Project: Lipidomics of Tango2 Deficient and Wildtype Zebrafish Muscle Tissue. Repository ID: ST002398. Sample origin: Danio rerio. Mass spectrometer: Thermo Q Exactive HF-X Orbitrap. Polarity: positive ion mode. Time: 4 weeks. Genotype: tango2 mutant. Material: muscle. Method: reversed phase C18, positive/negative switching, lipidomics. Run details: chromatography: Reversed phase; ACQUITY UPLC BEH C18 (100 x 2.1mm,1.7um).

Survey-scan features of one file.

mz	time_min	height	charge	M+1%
854.5919	6.03	1.3e6	-	-
665.5984	6.05	1.1e7	-	-
932.6015	6.05	1.8e6	1	42
407.3710	6.05	1.7e6	-	-
699.6037	6.05	1.2e6	-	-
637.4687	6.08	4.5e6	2	87
310.3104	6.08	3.7e6	-	-
351.2894	6.08	3.3e6	1	25
679.4123	6.08	3.3e6	1	45
1256.9049	6.08	2.9e6	1	66
663.4177	6.10	3.3e6	1	47
702.6228	6.12	4.8e6	-	-
362.2987	6.12	1.2e6	2	44
681.6506	6.15	5.9e6	-	-
615.4556	6.15	4.4e6	2	68
1212.8786	6.15	3.9e6	1	70
552.4028	6.15	3.2e6	1	29
413.2663	6.15	3.1e6	1	31
391.2843	6.15	1.7e6	1	26
764.3675	6.17	1.2e6	-	-
1168.8521	6.19	4.2e6	1	58
593.4423	6.19	3.8e6	2	56
645.6295	6.22	4.2e6	-	-
682.6541	6.22	2.7e6	-	-
707.6282	6.22	1.2e6	-	-
1124.8255	6.24	4.6e6	1	54
571.4295	6.24	2.4e6	2	83
631.3915	6.24	2.2e6	1	45
298.3104	6.24	1.4e6	-	-
749.3588	6.24	1.2e6	1	45
727.3033	6.27	8.2e6	1	55
743.2774	6.27	7.5e6	1	49
329.1904	6.27	2.5e6	1	30
627.2747	6.27	2.3e6	1	42
778.3741	6.27	2.2e6	1	60
711.3298	6.27	2.1e6	1	50
723.5889	6.29	5.9e6	1	49
1040.6410	6.29	1.3e6	1	70
336.3261	6.31	1.1e7	1	24
850.5961	6.31	9.4e6	1	51
319.2996	6.31	5.2e6	1	25
1080.7990	6.31	4.9e6	1	56
342.3344	6.31	2.4e6	1	22
549.4152	6.31	2.4e6	2	48
457.3430	6.31	1.5e6	1	34
798.5652	6.34	1.0e6	1	58
393.2974	6.34	9.9e5	-	-
681.5950	6.36	1.7e6	-	-
1036.7728	6.38	5.0e6	1	62
365.3239	6.38	1.9e6	-	-
527.4030	6.38	1.5e6	2	49
824.5809	6.41	1.6e6	1	46
218.9038	6.43	1.0e6	-	-
992.7444	6.45	7.1e6	1	51
992.4373	6.48	2.8e6	1	65
638.3086	6.48	1.9e6	-	-
948.7197	6.53	5.5e6	1	54
724.6054	6.53	1.2e6	-	-
363.2682	6.55	2.1e7	1	29
564.3963	6.55	1.9e7	-	-
547.3936	6.55	1.1e7	1	43
203.1431	6.55	7.5e6	1	19
473.3413	6.55	6.7e6	1	30
459.3257	6.55	3.2e6	1	27
485.3415	6.55	3.0e6	1	33
413.2839	6.55	2.7e6	1	36
427.2995	6.55	2.2e6	1	37
349.2526	6.55	2.0e6	1	29
215.1431	6.55	1.9e6	-	-
211.1482	6.55	1.6e6	-	-
209.1325	6.55	1.4e6	-	-
649.4017	6.55	1.3e6	1	46
347.2368	6.55	1.2e6	-	-
271.2055	6.55	1.0e6	-	-
900.6102	6.57	6.5e6	1	49
904.6934	6.57	6.0e6	1	50
587.3860	6.57	3.5e6	1	48
361.2525	6.57	2.8e6	1	27
269.1900	6.57	2.1e6	-	-
283.2057	6.57	2.1e6	-	-
571.4111	6.57	2.0e6	1	32
1516.6224	6.57	2.0e6	1	97
472.3335	6.57	1.9e6	-	-
335.2370	6.57	1.5e6	1	32
218.9006	6.57	1.4e6	-	-
295.2055	6.57	1.4e6	-	-
217.1588	6.57	1.4e6	-	-
455.3324	6.57	1.3e6	-	-
265.1951	6.57	1.1e6	-	-
373.2527	6.57	1.0e6	-	-
1039.3671	6.60	5.1e6	1	70
1017.3848	6.60	3.1e6	1	76
973.3950	6.60	1.7e6	1	62
1023.3930	6.60	1.1e6	1	92
1076.4386	6.62	2.3e6	1	66
1090.4370	6.62	1.9e6	1	68
1061.4236	6.62	1.7e6	1	58
1075.4382	6.62	1.1e6	-	-
626.4626	6.62	1.0e6	-	-
748.4916	6.64	2.5e6	1	45
